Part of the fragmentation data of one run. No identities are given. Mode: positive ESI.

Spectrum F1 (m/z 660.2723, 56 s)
97.0281, 0.13 | 115.0399, 0.12 | 200.1269, 0.16 | 210.1139, 0.06 | 218.1376, 0.10 | 228.1226, 0.13 | 246.1340, 1.00 | 247.1368, 0.09 | 264.1400, 0.08 | 378.1724, 0.09

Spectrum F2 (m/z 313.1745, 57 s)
84.0808, 0.83 | 112.0887, 0.32 | 127.0862, 0.38 | 155.0834, 0.29 | 172.1138, 0.29 | 175.1185, 0.26 | 231.1264, 0.40 | 249.1469, 0.98 | 255.1457, 1.00 | 256.1508, 0.26

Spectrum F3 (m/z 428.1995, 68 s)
112.0860, 0.44 | 129.1001, 1.00 | 130.0851, 0.50 | 141.0648, 0.64 | 152.0610, 0.54 | 159.0755, 0.52 | 171.0770, 0.65 | 187.0728, 0.50 | 256.1331, 0.58 | 329.1944, 0.80

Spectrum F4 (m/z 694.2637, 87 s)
87.0589, 0.06 | 97.0287, 0.10 | 131.0590, 0.07 | 133.0541, 0.09 | 157.0490, 0.07 | 189.0881, 0.08 | 234.1134, 0.11 | 262.1071, 0.17 | 280.1165, 1.00 | 281.1182, 0.09

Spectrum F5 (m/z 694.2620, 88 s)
97.0296, 0.21 | 113.0495, 0.07 | 115.0414, 0.09 | 143.1154, 0.06 | 234.1154, 0.12 | 244.1016, 0.08 | 262.1060, 0.17 | 280.1189, 1.00 | 281.1229, 0.36 | 403.9666, 0.07

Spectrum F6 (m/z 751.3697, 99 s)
245.0855, 0.13 | 398.1121, 0.13 | 426.1518, 0.14 | 519.6614, 0.16 | 519.7780, 0.13 | 529.8986, 0.14 | 612.8385, 0.15 | 642.0616, 0.15 | 695.6254, 0.15 | 751.3738, 1.00

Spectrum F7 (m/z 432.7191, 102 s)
174.0941, 0.08 | 187.1092, 0.09 | 215.1360, 0.08 | 234.1109, 0.40 | 235.1116, 0.09 | 252.1263, 0.08 | 262.1087, 0.23 | 263.1086, 0.13 | 280.1177, 1.00 | 281.1187, 0.14

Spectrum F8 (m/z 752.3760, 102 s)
283.0966, 0.48 | 283.1748, 0.65 | 301.1925, 1.00 | 415.0402, 0.45 | 469.2777, 0.58 | 505.1641, 0.46 | 522.3063, 0.65 | 600.4872, 0.53 | 697.3190, 0.47 | 752.3806, 0.82

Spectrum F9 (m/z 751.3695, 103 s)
244.1646, 0.22 | 283.1034, 0.23 | 380.1587, 0.24 | 389.0815, 0.15 | 450.0514, 0.19 | 452.1245, 0.15 | 469.2718, 0.16 | 563.7828, 0.17 | 569.2741, 0.17 | 751.3676, 1.00

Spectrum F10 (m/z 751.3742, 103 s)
155.0915, 0.07 | 226.1200, 0.11 | 244.1634, 0.17 | 301.1832, 0.10 | 352.1529, 0.07 | 373.1762, 0.08 | 380.1536, 0.16 | 438.1709, 0.08 | 500.3874, 0.08 | 751.3742, 1.00

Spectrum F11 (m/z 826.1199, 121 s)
118.0649, 0.07 | 188.0704, 0.43 | 189.0759, 0.07 | 205.0975, 0.33 | 280.1143, 0.05 | 481.7876, 0.06 | 622.0272, 1.00 | 623.0313, 0.21 | 624.0374, 0.05 | 644.3882, 0.06

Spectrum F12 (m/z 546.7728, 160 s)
129.1022, 0.14 | 146.0614, 0.06 | 159.0906, 0.13 | 183.1508, 0.09 | 188.0702, 1.00 | 189.0756, 0.13 | 205.0977, 0.28 | 211.1443, 0.11 | 415.2329, 0.07 | 462.2326, 0.05

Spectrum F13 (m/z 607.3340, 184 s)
133.0614, 0.08 | 136.0744, 0.12 | 183.1512, 0.10 | 185.1651, 0.18 | 213.1604, 0.13 | 230.1146, 1.00 | 231.1156, 0.10 | 337.2243, 0.16 | 365.2200, 0.17 | 594.3228, 0.13

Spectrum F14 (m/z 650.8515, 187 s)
173.1295, 0.15 | 183.1477, 0.10 | 201.1223, 0.26 | 230.1138, 1.00 | 231.1164, 0.13 | 300.1908, 0.28 | 337.2235, 0.18 | 365.2191, 0.17 | 594.3239, 0.11 | 609.3351, 0.10

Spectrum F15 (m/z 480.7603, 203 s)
86.0971, 0.26 | 136.0754, 1.00 | 155.0801, 0.15 | 181.0974, 0.49 | 227.1012, 0.14 | 258.0729, 0.12 | 275.1033, 0.17 | 292.1307, 0.19 | 421.1716, 0.18 | 445.2372, 0.13

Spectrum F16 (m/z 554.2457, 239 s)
90.9775, 0.02 | 120.0829, 0.02 | 184.0779, 0.03 | 413.2791, 0.02 | 502.2577, 0.03 | 518.2344, 0.05 | 519.2285, 0.02 | 536.2279, 0.12 | 537.2373, 0.05 | 554.2448, 1.00

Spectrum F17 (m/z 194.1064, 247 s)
103.9409, 0.08 | 105.0768, 0.06 | 107.0487, 0.35 | 120.9761, 0.06 | 135.0437, 1.00 | 136.0471, 0.12 | 140.0414, 0.06 | 147.0095, 0.10 | 152.0232, 0.06 | 187.0604, 0.05

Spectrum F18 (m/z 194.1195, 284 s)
79.0546, 0.11 | 90.9038, 0.11 | 106.0725, 0.11 | 107.0489, 0.71 | 135.0419, 1.00 | 136.1132, 0.10 | 147.9094, 0.12 | 148.0654, 0.10 | 152.9534, 0.11 | 185.0337, 0.13

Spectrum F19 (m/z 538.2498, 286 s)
80.9460, 0.05 | 107.9695, 0.05 | 180.1110, 0.06 | 212.8722, 0.06 | 448.9268, 0.05 | 461.1975, 0.05 | 502.2326, 0.14 | 520.2411, 0.13 | 521.2438, 0.08 | 538.2502, 1.00

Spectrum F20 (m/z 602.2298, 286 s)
110.0710, 0.13 | 128.9540, 0.18 | 130.0677, 0.14 | 197.0826, 0.16 | 506.2469, 0.12 | 544.2650, 1.00 | 545.2690, 0.63 | 546.2670, 0.32 | 557.2669, 0.13 | 578.2426, 0.26

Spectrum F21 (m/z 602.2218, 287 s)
116.0302, 0.11 | 158.9614, 0.10 | 227.1026, 0.12 | 422.1678, 0.10 | 443.1305, 0.10 | 469.6554, 0.09 | 491.9583, 0.12 | 544.2666, 1.00 | 545.2739, 0.49 | 590.6847, 0.10

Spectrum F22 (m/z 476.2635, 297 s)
195.1377, 0.16 | 355.2600, 0.98 | 356.2618, 0.38 | 410.2628, 0.13 | 432.2787, 0.19 | 433.2926, 0.18 | 447.2378, 0.45 | 448.2444, 0.13 | 465.2494, 1.00 | 466.2539, 0.20

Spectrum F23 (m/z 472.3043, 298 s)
140.0683, 0.12 | 171.0312, 0.13 | 355.2573, 0.12 | 413.2764, 0.13 | 431.2789, 1.00 | 432.2802, 0.35 | 447.2488, 0.31 | 449.2897, 0.13 | 454.3002, 0.34 | 472.3069, 0.88

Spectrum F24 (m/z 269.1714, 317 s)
84.9632, 0.60 | 119.0545, 0.41 | 140.9586, 0.38 | 150.0642, 0.36 | 150.9534, 0.32 | 184.2046, 0.41 | 186.2226, 1.00 | 196.0846, 0.30 | 201.8258, 0.31 | 237.1020, 0.32

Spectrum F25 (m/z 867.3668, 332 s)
136.0767, 0.04 | 226.1217, 0.04 | 254.9001, 0.04 | 437.1950, 0.08 | 453.1677, 1.00 | 454.1707, 0.43 | 455.1656, 0.28 | 456.1744, 0.04 | 569.7814, 0.05 | 777.6650, 0.04

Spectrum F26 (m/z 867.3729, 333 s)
96.9213, 0.03 | 128.9555, 0.03 | 328.1203, 0.03 | 350.9990, 0.03 | 370.8298, 0.03 | 374.8785, 0.03 | 453.1680, 1.00 | 454.1693, 0.36 | 455.1667, 0.15 | 793.3797, 0.04

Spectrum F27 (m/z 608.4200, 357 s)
339.2672, 0.06 | 357.2791, 1.00 | 358.2813, 0.24 | 359.2874, 0.05 | 412.2767, 0.05 | 431.2480, 0.12 | 432.2520, 0.05 | 449.2567, 0.24 | 450.2668, 0.08 | 467.2690, 0.19

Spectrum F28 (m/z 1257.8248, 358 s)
471.2287, 0.03 | 473.2402, 1.00 | 474.2425, 0.25 | 475.2384, 0.27 | 476.2407, 0.09 | 829.5536, 0.02 | 865.5353, 0.06

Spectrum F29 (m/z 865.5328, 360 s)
80.9451, 0.05 | 82.9457, 0.08 | 437.2662, 0.20 | 438.2617, 0.06 | 473.2405, 1.00 | 474.2455, 0.13 | 475.2318, 0.19 | 476.1627, 0.03 | 476.2440, 0.05 | 627.9167, 0.03

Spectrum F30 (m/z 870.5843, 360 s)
80.9469, 0.24 | 337.2731, 0.56 | 437.2564, 0.40 | 438.2612, 0.22 | 460.2858, 0.30 | 473.2383, 0.64 | 474.2462, 0.34 | 475.2384, 1.00 | 476.2374, 0.41 | 478.2884, 0.36

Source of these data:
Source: Cutibacterium acnes
Mass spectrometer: maXis
Sample: time: 72 h anaerobic incubation; material: bacterial culture; strain: Propionibacterium acnes HL059PA1; extract: methanol; medium: fecal culture medium with bile salts; method: polar C18 reverse phase, positive ESI, maXis Q-ToF
Study: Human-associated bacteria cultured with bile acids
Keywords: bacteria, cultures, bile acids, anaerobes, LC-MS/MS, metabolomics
